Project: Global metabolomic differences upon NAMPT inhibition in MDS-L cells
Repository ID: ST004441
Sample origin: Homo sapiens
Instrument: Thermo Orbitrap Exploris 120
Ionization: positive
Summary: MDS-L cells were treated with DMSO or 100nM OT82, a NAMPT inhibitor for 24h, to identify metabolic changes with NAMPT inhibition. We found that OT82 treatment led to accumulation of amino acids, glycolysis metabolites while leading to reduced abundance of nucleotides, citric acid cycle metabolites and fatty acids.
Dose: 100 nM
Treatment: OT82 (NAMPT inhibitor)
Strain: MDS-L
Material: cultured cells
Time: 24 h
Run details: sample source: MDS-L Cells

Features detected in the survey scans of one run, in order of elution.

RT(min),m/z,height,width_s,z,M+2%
0.66,556.677,1.4e5,4,-,-
0.66,660.614,1.2e5,6,-,-
0.66,418.730,1.1e5,1,-,-
0.66,712.583,1.1e5,2,-,-
0.66,155.043,9.6e4,1,-,-
0.67,214.006,5.0e5,1,-,-
0.67,240.860,4.9e5,5,-,-
0.67,516.724,4.7e5,6,-,-
0.67,598.661,4.2e5,6,-,-
0.67,271.965,4.0e5,1,-,-
0.67,540.703,3.8e5,5,-,-
0.67,750.508,3.8e5,2,-,-
0.67,656.620,3.7e5,2,-,-
0.67,200.907,3.6e5,6,-,-
0.67,191.040,3.4e5,2,-,-
0.67,844.443,3.2e5,1,-,-
0.67,658.617,2.8e5,3,-,-
0.67,634.638,2.8e5,5,-,-
0.67,636.588,2.7e5,2,-,-
0.67,650.565,2.6e5,1,-,-
0.67,90.055,2.6e5,1,-,-
0.67,596.664,2.6e5,6,-,-
0.67,169.986,2.5e5,2,-,-
0.67,714.579,2.4e5,2,-,-
0.67,578.629,2.4e5,2,-,-
0.67,120.066,1.9e5,2,-,-
0.67,554.602,1.9e5,1,-,-
0.67,333.965,1.8e5,2,-,-
0.67,154.880,1.7e5,1,-,-
0.67,177.025,1.5e5,2,-,-
0.67,810.511,1.4e5,1,-,-
0.67,592.653,1.3e5,5,-,-
0.67,114.066,4.6e5,1,-,-
0.67,576.679,4.1e5,6,-,-
0.67,716.576,3.1e5,2,-,-
0.67,574.682,3.0e5,6,-,-
0.67,311.983,2.2e5,2,-,-
0.67,636.635,1.9e5,3,-,-
0.67,654.623,1.8e5,6,-,-
0.67,672.594,1.3e5,1,-,-
0.68,323.012,1.7e5,2,-,-
0.68,674.591,1.2e5,2,-,-
0.68,384.772,3.8e5,1,-,-
0.68,348.070,3.5e5,1,-,-
0.68,158.154,3.2e5,4,-,-
0.68,496.739,2.5e5,7,-,-
0.69,327.080,4.2e5,1,-,-
0.69,148.043,4.1e5,1,-,-
0.69,176.055,4.1e5,1,-,-
0.69,124.938,4.0e5,4,-,-
0.69,176.066,4.0e5,1,-,-
0.69,234.024,3.1e5,1,-,-
0.69,538.706,3.0e5,6,-,-
0.69,378.824,2.6e5,5,-,-
0.69,424.785,2.6e5,6,-,-
0.69,129.052,2.4e5,1,-,-
0.69,520.718,2.4e5,6,-,-
0.69,159.031,2.4e5,1,-,-
0.69,123.055,2.4e5,2,-,-
0.69,275.110,2.3e5,1,-,-
0.69,600.658,2.3e5,6,-,-
0.69,600.706,2.2e5,4,-,-
0.69,182.902,2.1e5,6,-,-
0.69,474.739,1.9e5,4,-,-
0.69,496.721,1.9e5,5,-,-
0.69,484.741,1.7e5,4,-,-
0.69,326.014,1.5e5,3,-,-
0.69,144.952,1.3e5,4,-,-
0.69,231.084,1.3e5,1,-,-
0.69,168.065,1.1e5,2,-,-
0.69,195.003,1.0e5,4,-,-
0.69,438.732,9.1e4,6,-,-
0.69,422.788,4.9e5,4,-,-
0.69,482.744,4.8e5,6,-,-
0.69,203.008,4.7e5,1,-,-
0.69,436.783,4.6e5,4,-,-
0.69,520.765,4.4e5,3,-,-
0.69,300.863,4.2e5,4,-,-
0.69,416.780,3.9e5,4,-,-
0.69,268.894,3.4e5,5,-,-
0.69,542.747,3.3e5,2,-,-
0.69,522.762,3.1e5,3,-,-
0.69,484.788,3.1e5,2,-,-
0.69,242.100,3.0e5,1,-,-
0.69,578.676,2.8e5,6,-,-
0.69,660.662,2.3e5,6,-,-
0.69,360.819,2.1e5,4,-,-
0.69,662.706,2.1e5,3,-,-
0.69,440.825,2.0e5,3,-,-
0.69,544.744,1.9e5,3,-,-
0.69,498.736,1.8e5,5,-,-
0.69,404.800,1.8e5,3,-,-
0.69,380.821,1.7e5,4,-,-
0.69,658.665,1.7e5,4,-,-
0.69,476.736,1.7e5,5,-,-
0.69,638.680,1.6e5,5,-,-
0.69,534.695,1.5e5,6,-,-
0.69,498.718,1.4e5,5,-,-
0.69,604.747,1.3e5,2,-,-
0.69,720.617,1.3e5,3,-,-
0.69,532.698,1.3e5,4,-,-
0.69,662.659,1.3e5,3,-,-
0.69,558.739,1.2e5,3,-,-
0.69,338.837,1.2e5,4,-,-
0.69,642.721,9.7e4,2,-,-
0.70,358.821,5.0e5,4,-,-
0.70,364.829,4.5e5,4,-,-
0.70,220.118,3.8e5,2,-,-
0.70,244.896,3.8e5,2,-,-
0.70,398.840,3.2e5,2,-,-
0.70,582.766,2.9e5,2,-,-
0.70,140.011,2.7e5,4,-,-
0.70,464.803,2.6e5,2,-,-
0.70,524.807,2.6e5,2,-,-
0.70,498.783,2.5e5,3,-,-
0.70,462.759,2.3e5,5,-,-
0.70,420.822,2.3e5,2,-,-
0.70,360.884,2.3e5,2,-,-
0.70,578.724,2.3e5,4,-,-
0.70,418.777,2.3e5,4,-,-
0.70,640.724,1.9e5,3,-,-
0.70,602.703,1.9e5,4,-,-
0.70,349.183,1.6e5,1,-,-
0.70,500.780,1.6e5,4,-,-
0.70,556.742,1.4e5,2,-,-
0.70,264.911,1.3e5,2,-,-
0.70,426.830,1.3e5,2,-,-
0.70,664.703,1.3e5,2,-,-
0.70,438.762,1.2e5,4,-,-
0.70,380.803,9.8e4,3,-,-
0.70,640.677,8.9e4,4,-,-
0.70,336.840,3.0e5,4,-,-
0.70,480.843,2.4e5,1,-,-
0.70,580.721,2.3e5,4,-,-
0.70,560.783,1.6e5,2,-,-
0.70,116.995,1.5e5,4,-,-
0.70,440.777,1.5e5,5,-,-
0.70,644.766,1.4e5,1,-,-
0.70,536.739,1.4e5,2,-,-
0.70,724.707,1.1e5,2,-,-
0.70,114.091,1.0e5,4,-,-
0.70,596.695,9.2e4,2,-,-
0.70,452.757,8.5e4,4,-,-
0.70,480.778,8.1e4,2,-,-
0.71,438.780,3.6e5,6,-,-
0.71,74.096,2.1e5,4,-,-
0.71,636.682,1.4e5,5,-,-
0.71,366.826,1.3e5,4,-,-
0.71,187.126,9.5e4,47,-,-
0.71,676.636,7.6e4,3,-,-
0.71,214.969,4.7e4,3,-,-
0.71,494.742,2.1e5,7,-,-
0.71,580.673,9.0e4,5,-,-
0.71,712.582,7.1e4,4,-,-
0.71,590.656,6.6e4,4,-,-
0.71,115.075,5.0e4,1,-,-
0.71,750.556,5.0e4,4,-,-
0.71,512.713,6.8e4,2,-,-
0.71,318.803,6.2e4,2,-,-
0.71,312.795,5.2e4,3,-,-
0.71,526.705,5.1e4,3,-,-
0.71,616.680,4.9e4,1,-,-
0.72,500.682,7.1e4,4,-,-
0.72,638.632,6.7e4,4,-,-
0.72,848.483,4.3e4,3,-,-
0.72,114.055,7.5e4,65,-,-
0.72,740.602,7.2e4,4,-,-
0.72,810.511,7.0e4,4,-,-
0.72,586.615,7.0e4,4,-,-
0.72,672.594,6.3e4,5,-,-
0.73,452.709,7.1e4,4,-,-
0.73,390.757,6.7e4,4,-,-
0.73,812.508,6.2e4,4,-,-
0.73,706.526,1.1e5,4,-,-
0.73,594.651,8.0e4,4,-,-
0.73,764.485,6.5e4,3,-,-
0.73,558.640,5.8e4,3,-,-
0.73,100.040,5.7e4,64,-,-
0.74,748.510,1.3e5,3,-,-
0.74,544.617,1.2e5,3,-,-
0.74,724.484,1.1e5,3,-,-
0.74,662.531,1.0e5,3,-,-
0.74,650.565,9.3e4,4,-,-
0.74,784.440,9.1e4,4,-,-
0.74,866.426,7.5e4,3,-,-
0.74,704.529,7.4e4,4,-,-
0.74,568.579,6.9e4,3,-,-
0.74,840.449,5.6e4,3,-,-
0.74,556.643,4.9e4,2,-,-
0.74,720.490,4.8e4,3,-,-
0.74,766.482,4.2e4,3,-,-
0.74,840.401,3.2e4,2,-,-
0.74,606.570,3.3e5,4,-,-
0.74,508.624,1.4e5,5,-,-
0.74,844.443,1.2e5,3,-,-
0.74,566.582,1.1e5,4,-,-
0.74,668.523,1.0e5,4,-,-
0.74,624.541,9.9e4,4,-,-
0.74,842.446,8.4e4,4,-,-
0.74,746.513,8.0e4,4,-,-
0.74,320.771,7.7e4,3,-,-
0.74,708.523,7.5e4,4,-,-
0.74,722.486,7.3e4,3,-,-
0.74,682.500,7.2e4,3,-,-
0.74,83.061,6.9e4,9,-,-
0.74,502.632,6.8e4,4,-,-
0.74,510.621,6.7e4,4,-,-
0.74,784.488,6.2e4,4,-,-
0.74,868.422,6.1e4,3,-,-
0.74,620.547,5.9e4,4,-,-
0.74,276.789,5.5e4,3,-,-
0.74,798.417,5.3e4,2,-,-
0.74,496.644,4.7e4,3,-,-
0.74,924.384,4.2e4,2,-,-
0.74,696.591,4.1e4,3,-,-
0.74,696.544,3.6e4,2,-,-
0.75,550.608,3.1e5,4,-,-
0.75,664.528,1.9e5,4,-,-
0.75,666.526,1.6e5,4,-,-
0.75,782.442,1.3e5,3,-,-
0.75,592.606,1.1e5,4,-,-
0.75,750.508,9.3e4,4,-,-
0.75,846.440,7.6e4,4,-,-
0.75,752.505,7.3e4,3,-,-
0.75,602.576,7.1e4,4,-,-
0.75,626.538,6.0e4,3,-,-
0.75,732.550,6.0e4,4,-,-
0.75,178.993,5.6e4,4,-,-
0.75,102.092,5.6e4,46,-,-
0.75,864.428,5.6e4,3,-,-
0.75,786.437,5.6e4,3,-,-
0.75,650.612,5.4e4,3,-,-
0.75,129.055,5.4e4,4,-,-
0.75,610.612,5.2e4,3,-,-
0.75,800.414,5.2e4,2,-,-
0.75,678.505,4.9e4,1,-,-
0.75,846.488,4.5e4,2,-,-
0.75,780.445,1.0e5,3,-,-
0.75,520.670,8.1e4,4,-,-
0.75,680.503,6.7e4,4,-,-
0.75,726.481,5.9e4,3,-,-
0.75,906.443,5.7e4,4,-,-
0.75,786.485,5.3e4,3,-,-
0.75,710.521,5.3e4,2,-,-
0.75,554.603,4.5e4,3,-,-
0.75,928.425,4.2e4,3,-,-
0.75,694.546,8.5e4,4,-,-
0.75,686.558,6.5e4,4,-,-
0.75,612.561,6.0e4,3,-,-
0.75,778.449,5.5e4,3,-,-
0.75,448.715,4.9e4,4,-,-
0.75,271.965,4.8e4,4,-,-
0.76,89.507,7.6e4,6,-,-
0.76,185.077,4.8e4,5,-,-
0.76,604.747,3.3e4,2,-,-
0.77,214.006,7.1e4,4,-,-
0.77,114.066,4.0e4,4,-,-
0.77,593.158,3.4e4,6,-,-
0.77,311.983,3.7e4,3,-,-
0.77,79.030,2.7e4,5,-,-
0.78,290.803,4.1e4,4,-,-
0.78,133.061,5.9e4,3,-,-
0.78,326.014,5.5e4,3,-,-
0.78,80.050,5.2e4,4,-,-
0.78,724.707,4.1e4,1,-,-
0.78,120.066,3.5e4,1,-,-
0.78,442.822,2.7e4,2,-,-
0.79,502.825,3.1e5,2,-,-
0.79,644.766,9.4e4,1,-,-
0.79,702.725,5.2e4,2,-,-
0.79,159.113,4.6e4,23,-,-
0.79,192.159,3.7e4,2,-,-
0.79,764.725,3.2e4,2,-,-
0.79,360.884,2.4e5,2,-,-
0.79,600.802,2.1e5,2,-,-
0.79,622.784,1.8e5,2,-,-
0.79,323.012,8.0e4,2,-,-
0.79,742.743,7.7e4,2,-,-
0.79,720.761,5.7e4,2,-,-
0.79,518.799,5.5e4,1,-,-
0.79,126.022,4.2e4,3,-,-
0.79,862.702,3.8e4,2,-,-
0.79,304.032,3.3e4,1,-,-
0.79,376.858,3.3e4,1,-,-
0.79,840.719,3.3e4,2,-,-
0.79,99.989,2.7e4,1,-,-
0.79,280.879,2.6e4,2,-,-
0.80,480.843,2.7e5,2,-,-
0.80,307.083,2.2e5,2,2,-
0.80,458.861,1.8e5,1,-,-
0.80,338.902,9.5e4,1,-,-
0.80,578.820,9.5e4,1,-,-
0.80,173.021,7.5e4,1,-,-
0.80,698.779,5.5e4,1,-,-
0.80,293.907,4.7e4,6,-,-
0.80,101.060,4.6e4,4,-,-
0.80,676.797,4.5e4,1,-,-
0.80,202.180,4.2e4,1,-,-
0.80,818.738,4.1e4,1,-,-
0.80,150.112,3.6e4,26,-,-
0.80,145.026,3.6e4,2,-,-
0.80,496.817,3.5e4,2,-,-
0.80,119.090,3.5e4,2,-,-
0.80,616.776,3.4e4,2,-,-
0.80,79.029,2.9e4,2,-,-
0.80,391.285,2.7e4,5,-,-
0.80,253.216,2.6e4,2,-,-
0.80,205.126,2.6e4,1,-,-
0.80,352.055,2.8e5,1,-,-
0.80,349.118,1.2e5,1,-,-
0.80,450.032,1.2e5,1,-,-
0.80,144.982,8.6e4,1,-,-
0.80,472.014,6.3e4,2,-,-
0.80,198.087,6.2e4,1,-,-
0.80,346.047,4.8e4,1,-,-
0.80,613.160,4.4e4,2,-,-
0.80,370.839,4.4e4,2,-,-
0.80,152.071,3.9e4,5,-,-
0.80,72.081,3.4e4,2,-,-
0.80,82.020,3.3e4,4,-,-
0.80,131.010,3.2e4,2,-,-
0.80,161.096,3.0e4,55,-,-
0.80,256.899,2.6e4,2,-,-
0.80,512.780,2.5e4,4,-,-
0.80,150.058,2.4e5,1,-,-
0.80,166.053,1.1e5,1,-,-
0.80,220.118,5.9e4,2,-,-
0.80,275.935,5.2e4,2,-,-
0.80,129.055,5.2e4,5,-,-
0.80,188.035,4.0e4,2,-,-
0.80,218.139,3.6e4,1,-,-
0.80,556.838,3.1e4,1,-,-
0.80,154.086,3.1e4,2,-,-
0.81,182.081,4.7e5,1,1,-
0.81,176.055,3.6e5,2,-,-
0.81,198.037,1.6e5,2,-,-
0.81,220.019,1.4e5,1,-,-
0.81,165.055,1.0e5,1,-,-
0.81,158.045,9.1e4,2,-,-
0.81,344.215,9.0e4,65,-,-
0.81,291.907,8.6e4,7,-,-
0.81,134.045,8.2e4,1,-,-
0.81,339.978,4.8e4,1,-,-
0.81,330.821,4.0e4,5,-,-
0.81,272.862,3.9e4,4,-,-
0.81,231.904,3.9e4,5,-,-
0.81,392.821,3.8e4,3,-,-
0.81,270.818,3.4e4,4,-,-
0.81,88.039,3.1e4,3,-,-
0.81,79.007,2.7e4,2,-,-
0.81,73.065,2.7e4,2,-,-
0.81,251.889,5.9e4,6,-,-
0.81,256.264,3.2e4,28,-,-
0.81,151.941,3.1e4,11,-,-
0.81,79.003,2.8e4,3,-,-
0.81,274.901,2.5e4,2,-,-
0.81,183.102,2.5e4,4,-,-
0.82,84.045,1.8e5,64,-,-
0.82,146.165,1.4e5,3,-,-
0.82,139.054,8.1e4,8,-,-
0.82,176.954,4.8e4,12,-,-
0.82,268.821,4.4e4,6,-,-
0.82,178.949,3.8e4,7,-,-
0.82,101.079,2.8e4,39,-,-
0.82,174.957,2.1e5,9,-,-
0.82,170.961,3.5e4,9,-,-
0.82,203.223,3.0e4,3,-,-
0.82,173.916,3.0e4,3,-,-
0.82,79.005,3.0e4,2,-,-
0.83,174.953,1.5e5,9,-,-
0.83,131.930,1.1e5,11,-,-
0.83,172.956,4.9e5,10,-,-
0.83,201.927,1.7e5,4,-,-
0.83,229.907,9.5e4,7,-,-
0.83,151.937,3.5e4,6,-,-
0.84,175.955,1.2e5,9,-,-
0.84,218.984,6.6e4,19,-,-
0.84,133.927,3.4e4,10,-,-
0.84,86.060,3.4e4,57,-,-
0.84,149.940,9.5e4,9,-,-
0.84,134.039,4.0e4,7,-,-
0.84,90.007,3.0e4,4,-,-
0.84,266.885,2.8e4,3,-,-
0.84,203.975,4.5e4,9,-,-
0.84,450.019,4.4e4,6,-,-
0.84,253.402,2.8e4,6,-,-
0.85,158.998,2.9e4,8,-,-
0.85,145.990,2.6e4,8,-,-
0.85,592.941,2.5e4,6,-,-
0.85,236.957,1.5e5,15,-,-
0.85,428.037,1.4e5,11,-,-
0.85,133.930,3.2e4,8,-,-
0.86,182.029,1.0e5,9,-,-
0.86,362.985,3.2e4,4,-,-
0.86,228.899,4.8e4,8,-,-
0.86,127.979,4.3e4,9,-,-
0.86,110.522,3.7e4,4,-,-
0.86,112.519,3.1e4,5,-,-
0.87,176.952,6.8e4,7,-,-
0.87,90.008,4.2e4,2,-,-
